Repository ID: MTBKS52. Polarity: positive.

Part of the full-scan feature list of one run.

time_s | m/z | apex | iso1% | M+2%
462 | 133.100 | 6.6e1 | - | -
462 | 452.213 | 6.2e1 | - | -
462 | 749.294 | 6.0e1 | - | -
462 | 105.072 | 4.8e1 | - | -
462 | 309.104 | 3.0e1 | - | -
462 | 481.237 | 2.8e1 | - | -
462 | 536.146 | 2.6e1 | - | -
462 | 720.335 | 1.9e1 | - | -
462 | 236.058 | 1.1e1 | - | -
463 | 480.226 | 5.5e1 | - | -
463 | 237.146 | 4.3e1 | - | -
463 | 752.317 | 3.6e1 | - | -
463 | 137.093 | 1.3e1 | - | -
463 | 137.134 | 6.2e1 | - | -
463 | 750.292 | 4.9e1 | - | -
463 | 167.143 | 1.8e1 | - | -
463 | 504.200 | 1.5e1 | - | -
464 | 121.102 | 4.4e1 | - | -
464 | 270.088 | 3.5e1 | - | -
464 | 123.081 | 2.7e1 | - | -
466 | 115.964 | 1.8e1 | - | -
468 | 130.965 | 4.8e1 | - | -
468 | 186.958 | 4.1e1 | - | -
468 | 130.004 | 1.6e1 | - | -
468 | 128.949 | 4.9e1 | - | -
468 | 141.958 | 4.1e1 | - | -
469 | 241.885 | 1.2e1 | - | -
471 | 130.010 | 2.3e1 | - | -
471 | 115.966 | 2.2e1 | - | -
472 | 111.520 | 1.4e1 | - | -
472 | 171.995 | 1.4e1 | - | -
473 | 158.005 | 2.9e1 | - | -
473 | 111.986 | 1.8e1 | - | -
473 | 143.959 | 1.5e1 | - | -
474 | 186.959 | 3.9e1 | - | -
474 | 684.252 | 1.6e1 | - | -
475 | 171.991 | 1.7e1 | - | -
475 | 524.251 | 1.3e1 | - | -
475 | 156.967 | 1.2e1 | - | -
476 | 602.345 | 4.3e1 | - | -
476 | 487.272 | 3.1e1 | - | -
476 | 640.233 | 2.2e1 | - | -
476 | 576.185 | 1.6e1 | - | -
476 | 532.285 | 3.1e1 | - | -
477 | 607.298 | 5.8e1 | - | -
477 | 505.275 | 4.7e1 | - | -
477 | 547.278 | 2.8e1 | - | -
477 | 679.252 | 2.4e1 | - | -
477 | 154.988 | 2.0e1 | - | -
477 | 169.976 | 1.9e1 | - | -
477 | 617.220 | 1.7e1 | - | -
477 | 273.219 | 1.5e1 | - | -
477 | 568.308 | 6.1e1 | - | -
477 | 569.301 | 2.3e1 | - | -
477 | 636.216 | 2.2e1 | - | -
477 | 609.282 | 1.8e1 | - | -
477 | 1222.571 | 1.2e1 | - | -
478 | 506.271 | 1.5e1 | - | -
478 | 145.930 | 1.2e1 | - | -
478 | 111.515 | 1.3e1 | - | -
479 | 299.235 | 2.8e1 | - | -
479 | 302.259 | 2.5e1 | - | -
480 | 449.258 | 1.4e1 | - | -
481 | 141.958 | 5.0e1 | - | -
481 | 241.884 | 1.4e1 | - | -
482 | 111.979 | 2.3e1 | - | -
482 | 100.507 | 2.0e1 | - | -
484 | 169.976 | 1.7e1 | - | -
485 | 130.966 | 5.7e1 | - | -
485 | 111.521 | 1.4e1 | - | -
485 | 139.985 | 1.9e1 | - | -
486 | 111.983 | 2.2e1 | - | -
487 | 186.955 | 5.0e1 | - | -
488 | 184.985 | 1.5e1 | - | -
489 | 171.998 | 1.2e1 | - | -
489 | 149.025 | 2.1e1 | - | -
492 | 186.959 | 5.3e1 | - | -
493 | 102.013 | 1.8e1 | - | -
493 | 100.509 | 1.4e1 | - | -
493 | 115.963 | 2.3e1 | - | -
494 | 112.015 | 4.2e1 | - | -
494 | 110.017 | 2.9e1 | - | -
496 | 154.987 | 2.2e1 | - | -
496 | 111.982 | 2.4e1 | - | -
497 | 169.981 | 1.7e1 | - | -
497 | 111.519 | 1.3e1 | - | -
497 | 141.961 | 5.9e1 | - | -
498 | 228.193 | 6.1e1 | - | -
498 | 130.008 | 1.7e1 | - | -
499 | 128.952 | 5.6e1 | - | -
499 | 182.979 | 1.8e1 | - | -
499 | 139.980 | 1.8e1 | - | -
499 | 467.273 | 1.6e1 | - | -
499 | 193.159 | 1.6e1 | - | -
500 | 158.001 | 3.1e1 | - | -
501 | 112.013 | 3.8e1 | - | -
501 | 171.990 | 1.1e1 | - | -
502 | 100.507 | 2.2e1 | - | -
502 | 241.887 | 1.8e1 | - | -
502 | 102.016 | 1.5e1 | - | -
503 | 143.959 | 1.5e1 | - | -
504 | 130.968 | 5.7e1 | - | -
505 | 141.957 | 4.9e1 | - | -
507 | 449.266 | 1.2e1 | - | -
507 | 159.970 | 1.2e1 | - | -
508 | 113.966 | 5.4e1 | - | -
508 | 637.211 | 1.2e1 | - | -
509 | 112.015 | 5.0e1 | - | -
509 | 158.004 | 3.0e1 | - | -
509 | 139.989 | 2.0e1 | - | -
510 | 497.303 | 1.9e1 | - | -
510 | 115.965 | 1.5e1 | - | -
510 | 186.955 | 5.5e1 | - | -
512 | 265.101 | 2.3e1 | - | -
512 | 241.886 | 1.7e1 | - | -
513 | 141.958 | 6.2e1 | 10 | -
513 | 113.963 | 6.2e1 | - | -
516 | 186.957 | 5.0e1 | - | -
516 | 171.999 | 1.4e1 | - | -
516 | 184.989 | 1.3e1 | - | -
519 | 128.951 | 5.4e1 | - | -
519 | 100.510 | 1.5e1 | - | -
520 | 158.002 | 2.9e1 | - | -
520 | 143.963 | 1.3e1 | - | -
520 | 141.962 | 5.3e1 | - | -
520 | 265.100 | 3.2e1 | - | -
521 | 115.962 | 2.1e1 | - | -
522 | 156.967 | 1.3e1 | - | -
524 | 110.020 | 2.4e1 | - | -
524 | 115.967 | 1.7e1 | - | -
526 | 154.994 | 1.6e1 | - | -
527 | 114.970 | 1.2e1 | - | -
528 | 158.001 | 3.2e1 | - | -
528 | 115.962 | 1.9e1 | - | -
528 | 100.506 | 1.9e1 | - | -
528 | 112.961 | 1.3e1 | - | -
529 | 169.977 | 1.8e1 | - | -
529 | 143.962 | 1.5e1 | - | -
530 | 171.991 | 1.1e1 | - | -
531 | 102.010 | 1.4e1 | - | -
532 | 111.517 | 1.4e1 | - | -
532 | 159.967 | 1.9e1 | - | -
533 | 111.983 | 2.6e1 | - | -
533 | 130.966 | 5.3e1 | - | -
534 | 110.016 | 2.8e1 | - | -
534 | 449.270 | 1.5e1 | - | -
535 | 115.962 | 1.4e1 | - | -
535 | 117.961 | 1.3e1 | - | -
535 | 114.967 | 1.2e1 | - | -
536 | 143.960 | 1.2e1 | - | -
536 | 113.964 | 6.5e1 | - | -
536 | 141.959 | 5.9e1 | - | -
537 | 158.002 | 3.0e1 | - | -
537 | 100.506 | 1.6e1 | - | -
538 | 128.951 | 5.6e1 | - | -
539 | 139.987 | 2.2e1 | - | -
540 | 112.519 | 1.2e1 | - | -
540 | 159.968 | 1.2e1 | - | -
540 | 186.955 | 4.4e1 | - | -
540 | 417.242 | 1.4e1 | - | -
542 | 143.963 | 1.8e1 | - | -
542 | 279.230 | 1.5e1 | - | -
543 | 111.980 | 1.9e1 | - | -
543 | 115.965 | 2.0e1 | - | -
544 | 110.019 | 2.9e1 | - | -
544 | 434.235 | 1.3e1 | - | -
545 | 139.988 | 2.4e1 | - | -
545 | 154.998 | 1.8e1 | - | -
545 | 171.994 | 1.3e1 | - | -
546 | 475.242 | 2.9e1 | - | -
546 | 111.520 | 1.7e1 | - | -
546 | 112.013 | 4.0e1 | - | -
546 | 826.249 | 1.8e1 | - | -
547 | 488.260 | 3.0e1 | - | -
547 | 489.101 | 2.0e1 | - | -
547 | 106.071 | 1.3e1 | - | -
547 | 158.000 | 2.5e1 | - | -
547 | 100.509 | 1.8e1 | - | -
548 | 149.023 | 1.3e1 | - | -
548 | 791.375 | 3.7e1 | - | -
549 | 425.133 | 5.2e1 | - | -
549 | 419.223 | 4.9e1 | - | -
549 | 267.123 | 7.1e1 | - | -
549 | 370.174 | 1.2e1 | - | -
550 | 790.374 | 6.7e1 | - | -
550 | 487.094 | 2.9e1 | - | -
550 | 391.283 | 1.4e1 | - | -
550 | 281.098 | 4.2e1 | - | -
550 | 795.320 | 3.4e1 | - | -
550 | 487.101 | 2.9e1 | - | -
550 | 102.089 | 1.4e1 | - | -
551 | 486.088 | 4.6e1 | - | -
551 | 147.061 | 1.6e1 | - | -
551 | 169.976 | 1.5e1 | - | -
551 | 186.958 | 3.7e1 | - | -
552 | 110.017 | 2.9e1 | - | -
553 | 130.007 | 1.7e1 | - | -
554 | 112.014 | 5.5e1 | - | -
554 | 288.283 | 4.2e1 | - | -
554 | 156.966 | 1.3e1 | - | -
